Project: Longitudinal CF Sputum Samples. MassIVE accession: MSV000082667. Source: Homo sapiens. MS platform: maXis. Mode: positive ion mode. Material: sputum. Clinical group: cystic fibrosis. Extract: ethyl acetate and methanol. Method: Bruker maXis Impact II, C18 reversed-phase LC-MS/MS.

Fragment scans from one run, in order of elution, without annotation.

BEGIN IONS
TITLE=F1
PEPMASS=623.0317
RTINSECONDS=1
623.032 100
540.007 64
558.019 18
267.940 14
477.987 12
393.970 10
351.952 10
415.968 9
END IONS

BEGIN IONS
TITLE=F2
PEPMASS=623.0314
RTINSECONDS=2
623.028 100
540.008 76
477.990 51
558.034 21
393.968 20
475.991 20
413.980 19
331.947 14
415.971 12
353.950 12
END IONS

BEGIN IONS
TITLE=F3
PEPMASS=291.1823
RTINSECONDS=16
261.130 100
275.149 64
245.134 64
123.079 55
257.135 51
230.144 40
229.136 39
233.134 35
262.133 25
201.136 23
END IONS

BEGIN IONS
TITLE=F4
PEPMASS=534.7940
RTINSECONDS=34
155.077 100
252.131 56
127.083 51
457.755 51
380.229 34
244.127 29
534.791 23
409.231 23
195.112 22
477.276 18
END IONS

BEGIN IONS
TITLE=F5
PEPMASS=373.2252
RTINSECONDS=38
129.098 100
201.120 39
240.131 34
215.136 32
371.226 27
197.124 24
84.075 19
86.090 13
181.055 12
294.145 11
END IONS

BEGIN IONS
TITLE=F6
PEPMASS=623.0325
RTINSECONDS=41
623.035 100
540.008 78
475.999 28
477.991 25
393.964 17
558.012 16
455.984 16
559.017 12
125.986 12
289.938 11
END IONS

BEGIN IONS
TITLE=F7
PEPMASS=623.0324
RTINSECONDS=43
623.034 100
540.009 55
415.973 19
477.981 16
558.016 16
393.969 13
455.992 12
413.975 10
475.999 9
478.987 9
END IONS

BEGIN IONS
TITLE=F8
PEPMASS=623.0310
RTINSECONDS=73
540.004 100
623.030 92
477.991 48
393.971 38
475.992 21
455.982 21
541.003 18
413.983 17
457.982 16
558.015 13
END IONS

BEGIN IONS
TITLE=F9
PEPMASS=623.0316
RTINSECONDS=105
623.030 100
540.005 74
393.972 28
558.012 26
477.989 25
541.005 18
475.995 17
331.946 12
455.983 11
478.995 11
END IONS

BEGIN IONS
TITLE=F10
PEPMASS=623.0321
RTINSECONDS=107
623.032 100
540.003 92
477.991 38
558.015 35
393.970 27
475.994 16
413.974 12
245.937 9
395.966 9
455.982 8
END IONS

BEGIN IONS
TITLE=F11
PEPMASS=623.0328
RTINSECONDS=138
623.032 100
540.008 81
477.984 34
558.020 29
351.956 18
541.007 14
393.971 12
540.062 11
475.989 11
494.004 10
END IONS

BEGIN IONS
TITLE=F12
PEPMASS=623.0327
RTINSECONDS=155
623.029 100
540.008 95
477.986 33
558.011 29
455.982 25
269.939 16
268.982 12
287.941 12
173.074 11
311.946 11
END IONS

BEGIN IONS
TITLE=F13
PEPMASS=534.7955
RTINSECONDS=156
155.078 100
534.795 60
457.756 49
127.081 41
458.264 40
409.230 35
252.130 27
167.116 25
477.279 21
244.128 18
END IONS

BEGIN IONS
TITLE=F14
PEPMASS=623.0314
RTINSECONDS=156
623.032 100
540.010 69
477.988 52
415.976 24
558.022 22
475.997 20
373.967 17
413.977 16
478.083 13
541.011 13
END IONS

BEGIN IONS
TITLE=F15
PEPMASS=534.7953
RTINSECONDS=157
155.079 100
127.083 33
457.751 31
458.255 26
409.230 20
244.127 19
252.134 19
380.230 17
477.281 15
167.114 15
END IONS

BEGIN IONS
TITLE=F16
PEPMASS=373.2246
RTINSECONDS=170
129.099 100
201.120 65
240.133 44
84.075 34
260.192 20
258.141 16
215.133 16
156.097 14
195.112 14
167.075 13
END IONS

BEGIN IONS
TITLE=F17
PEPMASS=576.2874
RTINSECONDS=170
576.286 100
348.161 27
130.080 16
110.063 15
349.171 14
321.174 12
216.131 12
471.241 10
229.151 9
102.052 8
END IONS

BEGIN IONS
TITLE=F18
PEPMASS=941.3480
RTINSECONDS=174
941.345 100
648.224 21
294.140 16
630.206 16
669.281 14
517.187 12
666.228 12
776.268 12
697.306 11
238.125 10
END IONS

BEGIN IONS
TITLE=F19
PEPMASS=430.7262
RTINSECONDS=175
201.122 100
129.097 58
229.116 32
86.090 27
215.113 23
242.077 22
183.146 18
187.083 18
249.096 16
120.075 16
END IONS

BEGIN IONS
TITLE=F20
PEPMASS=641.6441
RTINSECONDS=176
203.098 100
204.107 13
371.173 13
440.247 13
203.142 12
639.309 12
458.210 12
259.093 11
456.222 11
586.251 11
END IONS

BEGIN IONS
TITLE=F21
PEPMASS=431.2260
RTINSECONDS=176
201.120 100
187.104 24
120.077 22
129.101 22
110.065 20
136.073 18
84.074 18
215.139 16
431.227 15
139.080 15
END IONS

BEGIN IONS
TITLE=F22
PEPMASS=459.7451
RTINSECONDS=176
215.136 100
201.118 36
187.103 30
130.082 28
129.098 28
136.070 22
337.190 21
230.114 20
272.162 19
185.090 18
END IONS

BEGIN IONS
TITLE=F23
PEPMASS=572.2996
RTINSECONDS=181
291.144 100
229.153 54
292.145 40
507.268 26
231.094 16
245.073 13
183.148 13
566.317 11
293.148 10
498.757 9
END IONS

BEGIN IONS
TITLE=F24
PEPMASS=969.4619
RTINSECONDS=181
969.464 100
841.266 11
717.781 10
651.778 10
415.211 10
887.413 10
733.743 10
788.066 10
625.760 9
746.370 9
END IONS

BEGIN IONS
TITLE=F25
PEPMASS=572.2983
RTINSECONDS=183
291.142 100
229.152 63
292.145 27
507.266 18
203.099 15
464.726 11
344.143 10
230.110 9
235.108 9
313.185 9
END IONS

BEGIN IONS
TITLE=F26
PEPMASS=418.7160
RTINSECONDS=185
187.139 100
129.097 46
201.124 36
86.090 35
305.159 30
187.107 26
110.068 23
172.069 22
243.132 21
157.131 20
END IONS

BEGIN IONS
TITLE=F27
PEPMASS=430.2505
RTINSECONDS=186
201.122 100
129.099 65
215.134 51
229.152 45
132.098 27
242.147 26
141.097 26
86.089 22
173.124 20
228.137 19
END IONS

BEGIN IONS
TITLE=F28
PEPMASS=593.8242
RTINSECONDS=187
229.115 100
593.823 81
406.734 49
415.250 42
483.327 39
406.244 38
247.125 35
535.784 29
102.051 28
129.098 26
END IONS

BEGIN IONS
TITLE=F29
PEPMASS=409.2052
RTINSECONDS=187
235.117 100
136.073 79
251.100 55
197.125 41
398.184 39
215.137 36
250.117 32
173.085 28
129.104 27
233.089 25
END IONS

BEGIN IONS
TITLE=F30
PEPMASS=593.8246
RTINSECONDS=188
229.116 100
593.818 70
535.284 66
406.732 38
129.097 32
397.735 27
483.329 26
247.129 25
370.248 24
415.251 24
END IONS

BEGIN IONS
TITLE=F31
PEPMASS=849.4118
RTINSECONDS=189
849.408 100
502.243 30
808.000 17
348.171 13
560.246 13
110.067 12
503.262 12
428.247 10
734.771 9
204.088 9
END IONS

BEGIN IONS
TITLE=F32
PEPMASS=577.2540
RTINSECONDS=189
203.099 100
213.158 56
229.118 55
185.160 55
166.082 45
129.096 40
472.221 31
120.077 31
201.123 27
116.065 26
END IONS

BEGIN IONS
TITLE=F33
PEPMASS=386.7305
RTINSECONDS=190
201.120 100
120.075 88
129.099 37
215.135 35
239.098 30
159.084 27
257.161 26
86.090 25
182.079 18
110.066 17
END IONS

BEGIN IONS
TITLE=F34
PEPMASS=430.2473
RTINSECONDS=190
201.122 100
129.097 38
186.083 34
229.116 34
215.135 31
187.139 29
287.204 25
143.110 21
183.109 18
200.135 18
END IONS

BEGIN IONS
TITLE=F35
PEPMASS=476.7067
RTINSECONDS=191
170.056 100
159.088 67
129.099 66
229.118 41
476.704 37
201.119 37
468.189 31
130.063 30
183.112 27
120.079 26
END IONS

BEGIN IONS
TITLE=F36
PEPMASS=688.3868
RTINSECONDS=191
387.221 100
199.106 50
474.254 40
369.212 28
286.145 25
553.305 21
456.243 19
245.068 17
357.170 17
187.103 17
END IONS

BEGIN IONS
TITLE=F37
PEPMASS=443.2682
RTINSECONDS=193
215.137 100
229.153 62
129.099 30
187.104 30
214.119 25
235.111 22
120.077 22
201.084 18
216.140 17
199.175 16
END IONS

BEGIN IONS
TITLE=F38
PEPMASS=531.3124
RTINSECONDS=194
273.131 100
215.134 92
229.115 80
199.183 70
456.265 63
110.067 60
129.097 57
227.173 57
187.145 54
526.794 53
END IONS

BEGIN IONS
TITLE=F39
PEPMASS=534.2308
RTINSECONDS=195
215.136 100
273.135 45
199.178 37
525.216 30
531.270 28
170.057 26
225.063 25
256.106 25
159.086 24
263.134 24
END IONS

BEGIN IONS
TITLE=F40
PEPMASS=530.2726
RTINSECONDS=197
530.272 100
129.099 45
130.061 45
159.086 44
240.141 43
229.118 36
215.135 32
227.062 28
268.152 27
263.144 26
END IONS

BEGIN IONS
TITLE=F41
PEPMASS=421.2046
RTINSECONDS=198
129.098 100
120.076 48
243.140 31
186.121 25
136.071 24
363.191 22
84.074 22
173.087 21
196.109 20
317.158 18
END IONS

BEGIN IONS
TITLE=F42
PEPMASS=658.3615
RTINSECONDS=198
658.359 100
279.134 80
656.346 30
386.725 24
280.131 21
544.279 18
519.305 15
202.085 15
338.205 15
568.322 14
END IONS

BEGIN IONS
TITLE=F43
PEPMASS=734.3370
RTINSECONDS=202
734.338 100
129.099 21
702.339 11
226.115 10
244.130 9
386.209 9
732.367 7
719.083 7
732.764 7
294.177 7
END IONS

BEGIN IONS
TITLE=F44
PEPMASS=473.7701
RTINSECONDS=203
120.076 100
229.150 46
136.073 40
215.135 30
187.144 29
102.053 24
201.125 24
228.133 22
147.108 21
187.107 21
END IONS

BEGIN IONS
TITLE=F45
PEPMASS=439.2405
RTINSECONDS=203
215.135 100
120.078 63
136.073 32
201.120 27
86.091 27
229.156 26
129.098 22
187.067 15
298.139 15
376.183 14
END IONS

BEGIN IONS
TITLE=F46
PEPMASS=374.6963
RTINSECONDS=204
229.151 100
129.098 54
120.078 39
181.059 31
116.065 29
86.090 27
157.056 25
215.135 24
84.076 23
357.248 17
END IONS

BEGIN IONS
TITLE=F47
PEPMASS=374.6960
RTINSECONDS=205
229.152 100
215.135 35
197.126 34
120.075 26
198.129 21
243.120 18
188.073 17
199.067 16
285.153 16
129.099 15
END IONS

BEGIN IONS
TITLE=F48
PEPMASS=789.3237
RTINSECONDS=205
461.215 100
406.170 83
444.189 43
537.213 42
520.196 33
458.226 31
303.112 30
682.262 27
502.178 26
389.146 23
END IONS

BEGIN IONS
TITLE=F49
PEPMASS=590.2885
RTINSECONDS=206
136.071 100
239.103 71
182.079 65
439.230 56
293.111 37
193.096 35
421.217 34
350.136 33
340.161 25
240.103 23
END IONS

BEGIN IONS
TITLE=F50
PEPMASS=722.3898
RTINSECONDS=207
438.232 100
722.387 52
664.857 27
439.241 16
323.172 13
295.170 12
720.872 12
504.294 10
474.241 10
600.825 9
END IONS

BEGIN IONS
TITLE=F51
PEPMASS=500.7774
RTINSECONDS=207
173.124 100
215.138 78
159.084 32
263.135 26
197.127 26
129.099 25
245.181 24
486.251 22
231.095 20
259.087 19
END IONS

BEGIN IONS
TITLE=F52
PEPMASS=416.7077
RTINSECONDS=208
277.139 100
110.066 93
416.707 87
263.137 80
395.214 70
212.106 70
294.167 67
120.076 65
198.106 63
320.169 50
END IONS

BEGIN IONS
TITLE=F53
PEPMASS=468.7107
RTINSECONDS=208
159.090 100
170.058 66
129.098 62
460.195 30
86.091 27
460.697 24
132.078 24
171.062 24
201.119 23
240.131 23
END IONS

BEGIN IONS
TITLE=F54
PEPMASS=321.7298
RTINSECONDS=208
143.114 100
199.179 43
147.110 36
110.068 35
86.092 34
227.171 31
130.082 28
246.183 27
120.073 26
136.068 19
END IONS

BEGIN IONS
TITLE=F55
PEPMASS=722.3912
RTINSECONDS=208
438.231 100
722.385 98
323.171 44
439.238 30
665.359 29
116.066 22
664.854 22
212.136 13
720.346 12
719.329 11
END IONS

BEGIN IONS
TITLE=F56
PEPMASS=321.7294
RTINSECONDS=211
147.108 100
199.178 72
86.091 62
143.113 56
130.082 55
246.179 43
227.172 42
185.160 20
87.095 18
129.103 15
END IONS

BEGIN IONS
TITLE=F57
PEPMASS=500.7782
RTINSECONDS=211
215.136 100
173.125 79
486.253 41
159.089 34
201.119 27
315.178 17
487.251 14
298.154 14
131.080 12
421.754 11
END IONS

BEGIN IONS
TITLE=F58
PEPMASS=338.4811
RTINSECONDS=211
129.098 100
240.132 36
226.149 31
120.076 30
155.076 28
260.199 25
84.077 20
256.166 19
127.082 17
143.112 17
END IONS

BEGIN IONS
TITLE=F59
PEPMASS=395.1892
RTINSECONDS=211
201.120 100
120.075 67
225.096 57
202.123 23
235.104 22
86.092 19
183.108 17
173.086 16
110.067 15
156.100 15
END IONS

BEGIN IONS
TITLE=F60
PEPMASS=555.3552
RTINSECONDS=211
555.355 100
325.148 19
297.151 15
130.083 12
218.146 12
496.359 9
438.241 8
147.110 7
129.098 7
136.070 6
END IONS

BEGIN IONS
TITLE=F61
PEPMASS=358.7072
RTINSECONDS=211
173.126 100
254.158 36
237.129 28
120.076 25
201.123 19
195.109 18
132.098 16
130.065 14
272.171 13
185.104 12
END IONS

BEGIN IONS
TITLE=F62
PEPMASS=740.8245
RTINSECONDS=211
740.827 100
290.169 89
189.121 34
272.123 26
646.770 21
723.301 17
116.067 16
738.418 14
637.751 13
161.086 13
END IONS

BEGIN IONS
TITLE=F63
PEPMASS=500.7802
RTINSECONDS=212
215.136 100
173.125 92
159.088 63
486.255 39
131.079 30
315.178 21
298.154 20
254.114 18
129.096 16
272.124 15
END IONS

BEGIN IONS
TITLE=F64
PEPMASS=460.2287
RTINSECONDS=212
130.061 100
159.088 86
118.082 57
187.104 51
233.111 46
129.101 24
414.233 18
389.143 17
173.123 17
120.076 16
END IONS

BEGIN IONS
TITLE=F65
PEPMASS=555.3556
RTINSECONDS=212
555.357 100
496.360 9
258.143 9
129.098 8
218.148 8
147.109 8
325.152 6
297.153 4
326.179 4
235.109 4
END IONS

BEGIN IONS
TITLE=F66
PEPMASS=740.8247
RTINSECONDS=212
740.822 100
189.120 39
290.169 33
290.137 25
413.240 23
86.090 22
524.308 22
401.169 21
161.090 21
646.785 20
END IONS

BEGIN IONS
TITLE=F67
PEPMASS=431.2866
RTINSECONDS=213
173.125 100
216.121 34
110.067 33
129.099 25
227.107 18
86.091 16
201.123 15
181.058 15
130.065 15
204.070 14
END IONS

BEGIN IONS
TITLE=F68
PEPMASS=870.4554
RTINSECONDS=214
628.328 100
870.455 62
398.164 50
739.363 49
497.231 29
629.337 21
640.291 20
721.358 14
399.168 13
868.402 11
END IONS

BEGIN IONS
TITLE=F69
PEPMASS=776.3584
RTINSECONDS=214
470.221 100
776.364 36
116.065 31
355.162 28
774.408 28
471.218 26
278.114 24
244.126 23
551.281 16
774.772 15
END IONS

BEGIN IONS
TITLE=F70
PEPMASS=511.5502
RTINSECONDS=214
215.135 100
120.074 48
229.152 34
173.126 31
251.151 26
201.122 24
159.085 22
86.091 19
173.083 18
320.167 17
END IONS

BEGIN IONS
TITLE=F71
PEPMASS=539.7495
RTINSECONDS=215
188.067 100
205.094 40
295.165 24
235.116 22
263.134 21
120.077 21
136.074 20
381.163 20
244.131 19
211.144 17
END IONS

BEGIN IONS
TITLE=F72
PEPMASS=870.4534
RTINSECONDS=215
628.329 100
870.457 78
629.326 29
640.286 26
497.234 25
398.164 19
623.274 19
287.128 17
555.709 15
622.278 14
END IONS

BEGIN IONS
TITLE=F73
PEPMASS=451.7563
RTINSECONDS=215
173.124 100
254.157 34
120.076 34
401.228 34
201.120 31
230.078 20
118.084 20
184.071 19
223.154 16
166.083 16
END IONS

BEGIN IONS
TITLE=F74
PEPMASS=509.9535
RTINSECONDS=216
277.116 100
201.119 92
129.098 83
120.077 69
185.161 56
226.117 56
509.957 56
295.128 50
215.137 48
186.121 44
END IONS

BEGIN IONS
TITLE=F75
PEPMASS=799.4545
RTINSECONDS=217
613.354 100
399.222 63
300.154 58
512.307 42
614.361 34
187.106 32
288.152 28
595.340 25
500.269 24
284.191 20
END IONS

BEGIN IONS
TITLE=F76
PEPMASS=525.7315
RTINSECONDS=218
273.135 100
129.099 85
159.089 71
130.061 58
260.194 50
256.104 49
120.076 41
389.245 40
231.059 29
132.075 26
END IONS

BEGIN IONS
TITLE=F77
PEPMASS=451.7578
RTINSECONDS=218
173.126 100
120.077 65
351.700 43
417.243 38
254.160 37
401.226 34
201.121 27
230.075 25
288.201 24
169.094 21
END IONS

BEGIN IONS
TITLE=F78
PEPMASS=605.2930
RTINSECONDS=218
263.138 100
230.076 75
264.140 29
202.079 26
201.121 26
185.052 23
120.079 20
187.143 17
215.139 15
132.096 13
END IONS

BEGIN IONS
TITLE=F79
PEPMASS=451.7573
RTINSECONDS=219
173.126 100
230.074 50
401.229 38
254.157 28
351.706 22
129.098 18
86.091 17
201.118 15
384.200 15
174.129 13
END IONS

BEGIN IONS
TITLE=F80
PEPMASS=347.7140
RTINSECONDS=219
251.149 100
223.151 35
110.066 26
302.158 18
136.072 18
86.089 16
344.172 14
132.098 12
268.176 11
252.107 11
END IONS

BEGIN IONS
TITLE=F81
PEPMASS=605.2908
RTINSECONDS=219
263.137 100
230.077 75
201.119 23
343.160 20
136.073 20
129.102 19
202.077 17
229.118 15
228.122 15
233.125 14
END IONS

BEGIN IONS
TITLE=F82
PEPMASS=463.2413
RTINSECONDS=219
235.115 100
215.134 93
120.076 61
132.097 33
173.128 30
459.229 29
286.178 28
236.116 24
198.122 18
201.119 18
END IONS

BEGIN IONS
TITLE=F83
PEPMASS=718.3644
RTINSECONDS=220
716.404 100
456.247 68
280.126 56
486.214 55
373.201 44
468.274 43
714.368 41
655.662 41
220.096 39
229.114 39
END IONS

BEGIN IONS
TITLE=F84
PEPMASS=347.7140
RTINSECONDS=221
251.148 100
223.151 60
110.067 54
344.166 33
178.128 28
252.149 24
302.158 22
86.091 21
138.062 9
303.175 9
END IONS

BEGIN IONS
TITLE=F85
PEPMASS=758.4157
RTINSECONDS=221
187.104 100
665.366 37
288.154 30
758.423 23
665.860 22
213.156 16
229.153 14
656.361 14
749.919 14
756.397 12
END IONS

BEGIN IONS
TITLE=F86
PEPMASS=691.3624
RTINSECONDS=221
229.114 100
187.106 47
342.199 47
215.131 24
201.121 22
227.097 16
120.074 16
505.272 14
688.358 14
229.156 13
END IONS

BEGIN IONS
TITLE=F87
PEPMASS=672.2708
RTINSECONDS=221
672.267 100
415.232 24
249.061 21
166.081 17
267.129 16
158.056 13
378.105 13
355.124 13
201.121 13
183.149 12
END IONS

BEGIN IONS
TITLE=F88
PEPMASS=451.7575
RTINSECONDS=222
173.127 100
230.074 21
401.229 21
254.161 20
201.119 16
120.077 16
417.245 15
202.081 15
237.132 13
185.053 12
END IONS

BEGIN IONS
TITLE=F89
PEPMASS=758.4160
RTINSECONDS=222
187.106 100
665.366 24
288.154 17
758.412 17
665.865 16
188.106 13
213.155 8
558.294 8
615.341 8
614.838 8
END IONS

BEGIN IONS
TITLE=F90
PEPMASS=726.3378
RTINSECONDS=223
726.338 100
129.098 10
229.154 10
723.362 9
355.158 9
423.213 6
613.346 6
667.794 5
254.056 5
215.141 5
END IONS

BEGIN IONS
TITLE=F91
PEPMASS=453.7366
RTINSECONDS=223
173.125 100
230.075 56
451.229 52
417.243 35
254.159 29
184.069 28
120.076 27
202.080 26
86.091 23
185.053 22
END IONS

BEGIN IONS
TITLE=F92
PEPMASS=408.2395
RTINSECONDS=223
326.167 100
254.157 54
129.098 54
183.145 43
401.227 38
120.074 38
86.091 32
211.140 32
373.238 31
327.174 29
END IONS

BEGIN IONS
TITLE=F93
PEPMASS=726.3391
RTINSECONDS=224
726.336 100
229.151 57
185.163 30
583.303 27
723.372 25
357.160 18
723.692 18
276.041 15
129.097 14
213.157 14
END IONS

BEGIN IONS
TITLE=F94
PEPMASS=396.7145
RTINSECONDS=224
201.120 100
156.100 16
120.077 13
183.111 11
202.126 9
175.115 9
249.121 8
288.202 8
141.100 8
271.173 6
END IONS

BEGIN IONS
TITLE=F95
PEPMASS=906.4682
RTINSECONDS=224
906.470 100
903.514 32
902.505 24
229.163 10
471.254 10
904.504 9
870.909 8
808.357 7
340.220 6
903.883 6
END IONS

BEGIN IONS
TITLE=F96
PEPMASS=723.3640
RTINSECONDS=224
229.152 100
583.307 38
185.165 28
355.161 19
723.357 18
214.161 17
721.402 16
637.869 16
646.658 15
542.237 14
END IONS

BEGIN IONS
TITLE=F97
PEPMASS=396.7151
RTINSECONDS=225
201.121 100
120.076 48
156.100 30
175.114 28
249.120 18
304.160 17
288.207 14
207.110 11
141.098 10
110.065 9
END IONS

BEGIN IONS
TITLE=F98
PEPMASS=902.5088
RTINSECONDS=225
902.507 100
245.128 4
384.203 4
342.185 4
473.224 3
689.271 3
704.368 3
275.135 3
844.123 3
213.153 3
END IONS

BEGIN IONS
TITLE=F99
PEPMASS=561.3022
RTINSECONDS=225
299.171 100
171.108 48
101.067 47
116.066 46
263.136 41
120.077 38
143.114 33
271.175 30
201.121 28
231.113 28
END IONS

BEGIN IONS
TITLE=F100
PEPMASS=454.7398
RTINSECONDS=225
173.125 100
254.159 34
401.230 16
237.134 15
174.128 13
302.169 11
351.698 10
373.233 10
402.232 8
201.120 7
END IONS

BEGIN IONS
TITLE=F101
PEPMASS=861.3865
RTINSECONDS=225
861.386 100
859.463 22
630.795 12
813.312 12
254.075 12
244.124 12
859.551 12
858.384 11
856.873 11
465.193 10
END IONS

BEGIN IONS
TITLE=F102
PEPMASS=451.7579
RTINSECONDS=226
173.125 100
254.159 25
237.133 12
401.229 11
351.699 10
302.168 9
201.121 9
174.129 9
384.203 8
86.091 7
END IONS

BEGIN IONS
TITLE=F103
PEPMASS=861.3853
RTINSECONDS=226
861.384 100
854.383 1
856.847 1
857.110 1
858.626 1
612.195 1
631.280 1
659.336 1
847.891 1
186.088 1
END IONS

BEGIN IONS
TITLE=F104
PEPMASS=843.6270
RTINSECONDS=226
843.625 100
415.241 14
501.184 12
800.389 10
268.164 10
841.812 8
543.287 8
623.293 8
367.238 8
185.080 7
END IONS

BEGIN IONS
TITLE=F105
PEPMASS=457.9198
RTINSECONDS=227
199.177 100
233.149 64
227.174 56
328.222 47
215.136 36
86.092 29
120.078 19
234.149 19
136.076 18
200.182 15
END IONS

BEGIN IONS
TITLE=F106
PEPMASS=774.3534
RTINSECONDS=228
501.180 100
388.098 85
572.223 65
473.185 63
273.072 38
573.222 29
502.190 28
643.251 27
474.183 24
360.101 22
END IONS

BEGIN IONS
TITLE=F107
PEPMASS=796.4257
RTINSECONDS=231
796.423 100
263.137 55
229.152 54
585.301 32
264.141 20
586.306 16
230.153 14
664.868 11
698.265 9
559.230 6
END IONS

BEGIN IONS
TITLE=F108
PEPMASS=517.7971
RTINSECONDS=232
201.085 100
120.077 83
173.125 83
201.121 73
102.050 28
205.093 23
499.320 21
219.093 20
370.242 20
469.311 18
END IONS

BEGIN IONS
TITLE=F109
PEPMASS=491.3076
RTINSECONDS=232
284.123 100
203.136 100
468.364 52
486.257 39
383.276 37
86.090 31
256.127 27
263.136 23
397.208 18
285.126 18
END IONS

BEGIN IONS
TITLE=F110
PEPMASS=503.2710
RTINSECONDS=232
329.145 100
201.119 92
397.214 79
230.074 79
120.077 78
214.118 77
288.202 64
186.120 55
451.233 48
251.099 48
END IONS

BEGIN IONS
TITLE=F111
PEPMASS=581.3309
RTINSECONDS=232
581.332 100
233.149 41
556.782 31
575.660 28
132.099 18
226.119 16
498.281 16
547.773 16
129.097 16
229.160 15
END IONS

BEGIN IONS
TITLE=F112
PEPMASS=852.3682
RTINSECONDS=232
852.370 100
843.628 57
843.362 38
808.004 35
844.125 33
844.404 26
326.169 21
843.104 21
830.014 19
263.141 17
END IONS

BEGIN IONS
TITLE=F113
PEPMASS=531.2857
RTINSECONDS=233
263.137 100
323.170 53
474.246 43
212.141 19
503.778 18
468.252 18
455.252 15
286.148 15
454.263 12
264.139 11
END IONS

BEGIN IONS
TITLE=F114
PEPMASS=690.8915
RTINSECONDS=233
689.311 100
357.176 92
576.328 56
457.263 55
231.170 54
456.247 45
201.120 42
569.329 42
683.362 38
690.888 37
END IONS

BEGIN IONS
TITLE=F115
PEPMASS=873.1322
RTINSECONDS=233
279.132 100
873.127 26
870.382 23
869.366 16
869.871 15
870.900 13
459.242 13
870.131 12
870.620 12
869.615 12
END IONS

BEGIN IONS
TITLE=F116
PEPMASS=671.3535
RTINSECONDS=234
263.137 100
457.263 54
264.141 22
136.072 21
159.089 20
120.077 17
669.709 14
669.107 13
431.207 13
340.184 12
END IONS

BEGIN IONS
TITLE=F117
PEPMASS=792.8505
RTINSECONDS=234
229.152 100
263.137 53
585.303 47
699.248 17
586.309 16
230.156 12
559.238 12
323.170 12
664.858 12
264.142 10
END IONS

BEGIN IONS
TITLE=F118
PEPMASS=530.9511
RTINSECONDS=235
263.137 100
323.168 60
474.241 55
215.136 32
286.142 27
504.279 24
394.205 24
503.783 24
411.711 23
169.098 22
END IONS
